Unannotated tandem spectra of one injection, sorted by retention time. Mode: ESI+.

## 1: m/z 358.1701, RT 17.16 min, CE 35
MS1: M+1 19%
strong (>30%): 324.840 342.982
medium (5-30%): 162.938 198.081 258.865 276.749 288.941 296.014 296.950 324.107 341.246 342.278
weak (<5%): 127.017 144.950

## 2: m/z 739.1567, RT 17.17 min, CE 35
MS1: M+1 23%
strong (>30%): 377.159 396.035 641.051 721.393
medium (5-30%): 397.061 464.320 486.947 635.499

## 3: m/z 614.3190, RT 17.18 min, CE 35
strong (>30%): 362.400 408.322 437.926 443.307 480.066 596.102
medium (5-30%): 227.275 271.901 332.151 363.849 378.246 393.294 549.864 577.798

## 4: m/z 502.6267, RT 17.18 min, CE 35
strong (>30%): 293.975 366.208 368.034 398.119 435.295 457.087 485.323
medium (5-30%): 293.169 309.211 325.009 340.047 369.250 370.325 450.245

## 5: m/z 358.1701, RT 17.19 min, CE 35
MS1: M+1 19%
strong (>30%): 294.866 296.062 341.689
medium (5-30%): 209.049 259.019 259.731 264.166 270.955 314.162
weak (<5%): 180.092 243.082 268.882 292.088 323.772

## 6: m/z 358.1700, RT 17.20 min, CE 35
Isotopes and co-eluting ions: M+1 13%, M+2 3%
strong (>30%): 324.945 342.866
medium (5-30%): 163.047 288.728 296.775 306.931 324.093
weak (<5%): 127.050 144.958 179.997 198.046 259.106 272.140 305.691

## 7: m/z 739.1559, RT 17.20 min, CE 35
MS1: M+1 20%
strong (>30%): 277.026 457.270 486.953 549.030 585.091 597.170 613.460 641.400 690.892 720.526
medium (5-30%): 398.084 399.154 649.229

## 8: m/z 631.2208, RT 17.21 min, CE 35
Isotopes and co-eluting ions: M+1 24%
strong (>30%): 423.178 455.086
medium (5-30%): 319.049 322.306 374.930 379.055 395.314 404.783 409.985 437.243 456.817 479.050 496.822 610.915

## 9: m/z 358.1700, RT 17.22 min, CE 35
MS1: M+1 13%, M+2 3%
strong (>30%): 294.905 295.990 341.677
medium (5-30%): 259.163 259.946 268.986 271.295 292.921 294.137 313.268 335.698 339.416
weak (<5%): 247.133 297.004

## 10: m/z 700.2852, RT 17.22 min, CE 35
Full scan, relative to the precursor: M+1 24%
strong (>30%): 337.041 464.010 491.904 510.963 529.866 535.580 566.136 568.202 602.212 653.821
medium (5-30%): 360.053 447.989

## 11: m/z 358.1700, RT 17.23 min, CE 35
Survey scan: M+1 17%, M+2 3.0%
strong (>30%): 324.850 342.943
medium (5-30%): 179.978 288.976 296.930 306.949 324.062 342.144
weak (<5%): 126.920 162.944 255.966 258.766 295.834 306.220

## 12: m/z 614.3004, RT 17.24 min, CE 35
strong (>30%): 331.989 392.134 437.994
medium (5-30%): 333.164 356.393 378.141 415.883 479.868 485.124 522.218 541.536 578.033 596.132 601.070

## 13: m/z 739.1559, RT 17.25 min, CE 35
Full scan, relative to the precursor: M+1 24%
strong (>30%): 400.074 569.027 640.928 695.302 704.061
medium (5-30%): 294.994 347.014 375.100 379.290 439.265 549.272 556.740 573.114 604.974

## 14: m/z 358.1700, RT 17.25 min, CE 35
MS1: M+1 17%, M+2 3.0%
strong (>30%): 294.945 295.909 340.393 341.116 341.749
medium (5-30%): 178.975 209.057 209.934 258.292 263.991 270.994 302.130 312.799
weak (<5%): 260.927

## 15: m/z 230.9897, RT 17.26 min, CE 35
strong (>30%): 168.993 184.992 213.091
medium (5-30%): 114.964 131.029 141.003 142.127 143.045 158.943 173.143 174.957 183.894 202.916 205.246

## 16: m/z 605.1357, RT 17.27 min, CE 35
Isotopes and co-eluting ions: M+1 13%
strong (>30%): 397.154
medium (5-30%): 471.211
weak (<5%): 263.071 281.070 335.080 350.998 378.925

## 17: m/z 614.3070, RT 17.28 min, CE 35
strong (>30%): 235.018 274.801 332.114 406.124 420.084 437.980 452.224 549.236 568.197
medium (5-30%): 192.156 430.722 439.239 521.294 597.269

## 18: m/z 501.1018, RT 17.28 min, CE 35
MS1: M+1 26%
strong (>30%): 293.042 367.068 396.993 483.128
medium (5-30%): 306.985 309.005 324.952 336.697 365.276 375.112 433.951
weak (<5%): 308.134 323.950 382.049

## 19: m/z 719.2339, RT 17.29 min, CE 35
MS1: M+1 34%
strong (>30%): 586.082
medium (5-30%): 443.544 546.352 630.287 684.761 688.142

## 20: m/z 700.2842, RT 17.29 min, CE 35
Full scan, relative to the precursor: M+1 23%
strong (>30%): 321.099 508.219 510.984 535.346 538.028 551.044 553.547 568.242 569.554 603.870 610.698 654.531 682.047 683.372

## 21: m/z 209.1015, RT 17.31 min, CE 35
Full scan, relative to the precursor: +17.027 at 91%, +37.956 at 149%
strong (>30%): 162.837
medium (5-30%): 144.934 168.024 191.073
weak (<5%): 135.090 149.038 164.936 167.180 173.032 177.003 180.865 186.046 193.120 194.008

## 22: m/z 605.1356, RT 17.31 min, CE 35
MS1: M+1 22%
strong (>30%): 397.046
medium (5-30%): 471.136
weak (<5%): 306.877 379.000

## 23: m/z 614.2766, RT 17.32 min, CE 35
strong (>30%): 438.071 480.352 595.828
medium (5-30%): 308.040 390.786 391.907 422.248 442.139 464.169 524.117 537.639 548.028 550.138 552.186

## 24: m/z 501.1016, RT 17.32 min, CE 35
strong (>30%): 293.026 366.953 396.930
medium (5-30%): 246.933 277.161 307.233 325.141 338.741 365.311 433.188 455.011 456.544 465.325 483.104

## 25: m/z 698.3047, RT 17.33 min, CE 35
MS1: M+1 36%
strong (>30%): 527.055 536.257 564.307 569.250 601.555
medium (5-30%): 391.361 411.812 489.157 506.920 520.859 521.847 566.253 598.106 599.684

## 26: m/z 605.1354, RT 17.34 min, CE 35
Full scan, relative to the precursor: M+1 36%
strong (>30%): 397.103
weak (<5%): 263.098 280.903 471.148

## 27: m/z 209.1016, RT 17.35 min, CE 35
strong (>30%): 162.897
medium (5-30%): 144.823 167.992 181.142 191.079
weak (<5%): 109.121 133.033 149.165 151.077 153.039 167.140 173.200 177.098 193.008

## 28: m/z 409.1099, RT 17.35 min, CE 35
strong (>30%): 363.110 391.113
medium (5-30%): 247.054 261.048 275.086 305.164 319.099 321.048 345.068 346.992 349.024 365.119 373.151
weak (<5%): 302.824

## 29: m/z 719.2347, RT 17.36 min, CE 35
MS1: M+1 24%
strong (>30%): 379.383 394.973 408.000 528.525 585.976 588.612
medium (5-30%): 437.914 557.859 615.921

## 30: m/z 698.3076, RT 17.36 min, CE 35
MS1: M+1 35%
strong (>30%): 362.043 490.220 653.927
medium (5-30%): 598.373 679.822

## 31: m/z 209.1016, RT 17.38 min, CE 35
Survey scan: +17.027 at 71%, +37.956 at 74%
strong (>30%): 162.808
medium (5-30%): 145.031 168.026 177.059 191.029
weak (<5%): 121.123 122.968 151.075 152.958 165.055 181.060 187.977 193.083 193.998

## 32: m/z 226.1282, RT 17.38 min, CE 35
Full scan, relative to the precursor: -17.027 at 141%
strong (>30%): 162.829 180.037 190.966
medium (5-30%): 185.003 190.201 198.031 210.019
weak (<5%): 148.083 154.156 165.146 165.991 168.089 182.039 213.945

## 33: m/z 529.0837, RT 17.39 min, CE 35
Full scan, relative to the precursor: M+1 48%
strong (>30%): 397.070
medium (5-30%): 277.008 306.863 336.926 361.179 368.998
weak (<5%): 249.090 288.927 308.943 322.838 350.908 360.156 395.251 426.477

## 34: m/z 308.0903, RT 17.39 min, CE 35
strong (>30%): 178.982
medium (5-30%): 162.030 233.073 290.070
weak (<5%): 116.010 143.922 205.957 220.033 272.123 291.117

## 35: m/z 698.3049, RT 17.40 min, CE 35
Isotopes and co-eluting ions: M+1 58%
strong (>30%): 557.555 566.010 639.031 676.104
medium (5-30%): 443.405 651.996

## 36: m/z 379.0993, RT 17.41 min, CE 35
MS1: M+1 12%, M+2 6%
strong (>30%): 198.991 230.982 243.171 245.039 247.109 262.859 319.128 333.139 343.089 360.949
medium (5-30%): 277.948 279.247 289.071 348.286

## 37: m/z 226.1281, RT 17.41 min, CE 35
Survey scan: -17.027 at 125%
strong (>30%): 208.242 208.962
medium (5-30%): 162.961 180.130
weak (<5%): 169.981 184.988 190.808

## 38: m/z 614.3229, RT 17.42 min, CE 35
strong (>30%): 421.277 430.760 437.859 555.559 597.393
medium (5-30%): 331.845 406.207 451.956 479.134 479.920 485.087 539.190 553.716 572.160

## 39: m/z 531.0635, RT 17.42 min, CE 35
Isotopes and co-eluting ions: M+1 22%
strong (>30%): 397.142
medium (5-30%): 276.994 306.890 336.860 350.985 361.034 369.067
weak (<5%): 248.921 280.121 308.984 360.116 395.099 486.887 512.976

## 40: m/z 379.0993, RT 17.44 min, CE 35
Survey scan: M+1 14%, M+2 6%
strong (>30%): 181.107 230.969 247.040 304.782 307.107 317.377 332.963 356.123 361.029
medium (5-30%): 255.179 272.818 279.137 291.135 319.228

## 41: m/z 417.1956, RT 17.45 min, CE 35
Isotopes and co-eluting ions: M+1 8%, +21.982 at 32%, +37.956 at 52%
strong (>30%): 326.822 371.293 381.261 399.183
medium (5-30%): 255.139 289.163 313.058 351.115 357.124 373.162 380.315 387.233 395.179 400.162

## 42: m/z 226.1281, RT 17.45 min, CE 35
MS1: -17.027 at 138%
strong (>30%): 208.988
medium (5-30%): 162.957 180.099 191.035

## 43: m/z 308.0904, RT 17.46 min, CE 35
strong (>30%): 178.991
medium (5-30%): 162.002 233.096 290.105
weak (<5%): 116.004 143.983 205.959 220.022 244.014 262.121

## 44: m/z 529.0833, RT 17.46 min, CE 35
strong (>30%): 397.035
medium (5-30%): 276.948 306.974 337.051 361.249 369.061
weak (<5%): 248.997 308.975 323.038 351.018 360.292 395.034 512.062 513.131

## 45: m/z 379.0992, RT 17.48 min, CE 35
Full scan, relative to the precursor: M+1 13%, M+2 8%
strong (>30%): 262.988 290.107 318.765 361.144
medium (5-30%): 198.872 231.037 243.153 247.183 280.931 289.052 319.381 343.297 349.104 351.184

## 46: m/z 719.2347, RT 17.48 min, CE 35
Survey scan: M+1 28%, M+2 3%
strong (>30%): 377.109 511.046 524.706 584.921
medium (5-30%): 397.080 494.847 553.163 587.063 629.608 651.558 701.269

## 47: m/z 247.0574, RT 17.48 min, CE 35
strong (>30%): 200.889 229.105
medium (5-30%): 135.170 172.178 177.134 182.969 187.020 199.142 205.062 205.970 216.891 228.086 232.019
weak (<5%): 218.990

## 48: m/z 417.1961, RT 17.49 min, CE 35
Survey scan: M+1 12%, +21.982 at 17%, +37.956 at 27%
strong (>30%): 301.916 313.139 314.924 371.202 386.284 398.749 399.377
medium (5-30%): 319.274 320.005 325.120 329.080 358.903 374.205 400.189

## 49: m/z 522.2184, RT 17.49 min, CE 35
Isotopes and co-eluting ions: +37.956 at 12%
strong (>30%): 182.006
medium (5-30%): 165.044 314.252
weak (<5%): 147.060 269.086 302.363 342.215 345.093 347.017 393.138 400.051 440.077 481.032 504.860

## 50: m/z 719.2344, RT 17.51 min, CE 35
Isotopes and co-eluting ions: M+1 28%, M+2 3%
strong (>30%): 377.079 492.890 511.109 527.498 557.333 614.938 683.561 699.093
medium (5-30%): 288.985 396.145 483.102

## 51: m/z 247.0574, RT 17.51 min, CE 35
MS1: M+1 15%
strong (>30%): 201.125 229.056
medium (5-30%): 85.953 156.982 162.852 166.890 175.054 177.228 185.104 205.248 211.091 217.021 228.116 232.002

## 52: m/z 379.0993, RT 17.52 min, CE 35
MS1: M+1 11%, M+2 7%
strong (>30%): 336.005
medium (5-30%): 230.935 243.097 247.115 251.281 263.028 289.159 290.210 292.197 313.182 333.987 338.714 343.000 361.043

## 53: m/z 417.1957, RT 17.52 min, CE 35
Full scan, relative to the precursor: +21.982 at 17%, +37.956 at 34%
strong (>30%): 312.780 355.992 368.913 380.855 399.038 400.482
medium (5-30%): 135.069 147.160 259.959 283.178 301.264 351.094 370.938 408.923

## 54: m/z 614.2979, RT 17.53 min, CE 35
strong (>30%): 438.056
medium (5-30%): 221.235 244.099 271.225 362.133 374.068 406.303 432.162 452.181 468.282 484.358 510.032 552.346 568.232

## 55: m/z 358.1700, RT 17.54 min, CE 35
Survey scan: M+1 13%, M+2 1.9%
strong (>30%): 258.905 294.944 340.755
medium (5-30%): 114.969 208.911 258.030 294.275 339.974
weak (<5%): 150.107 162.878 225.945 240.956 293.170 338.938

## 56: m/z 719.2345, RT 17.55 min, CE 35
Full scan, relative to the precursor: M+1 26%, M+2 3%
strong (>30%): 506.425 527.244 543.312 584.861 615.035 655.473 701.822
medium (5-30%): 381.470 497.063 583.012

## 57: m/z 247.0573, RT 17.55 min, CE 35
strong (>30%): 201.008 229.027 232.037
medium (5-30%): 172.939 175.064 177.129 183.064 184.895 198.955 205.207 206.009 217.195 218.941 228.114

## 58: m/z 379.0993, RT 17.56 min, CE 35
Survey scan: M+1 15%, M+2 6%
strong (>30%): 231.129 332.906 336.140 362.106
medium (5-30%): 218.164 247.885 250.952 289.012 301.890 313.374 334.038 349.175 360.980 369.821

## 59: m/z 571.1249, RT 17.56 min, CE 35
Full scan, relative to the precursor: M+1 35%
strong (>30%): 395.131
medium (5-30%): 362.975 365.192 379.158 553.167
weak (<5%): 247.008 276.061 362.199 364.175 405.101 491.235 523.368 535.118 541.147

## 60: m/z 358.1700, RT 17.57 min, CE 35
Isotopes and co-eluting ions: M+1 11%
strong (>30%): 258.902 294.968 340.791
medium (5-30%): 114.997 208.941 258.221 294.363 340.105
weak (<5%): 132.938 162.901 178.883 226.050 240.938 293.158

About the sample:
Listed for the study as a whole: Petroselinum crispum, blank sample
Instrument: LTQ-FT (Thermo Fisher Scientific)
This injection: cultivar: Paramount; organism: Petroselinum crispum; tissue: shoot; treatment: cultivation shelf grown
Study: LC-MS analysis of parsley
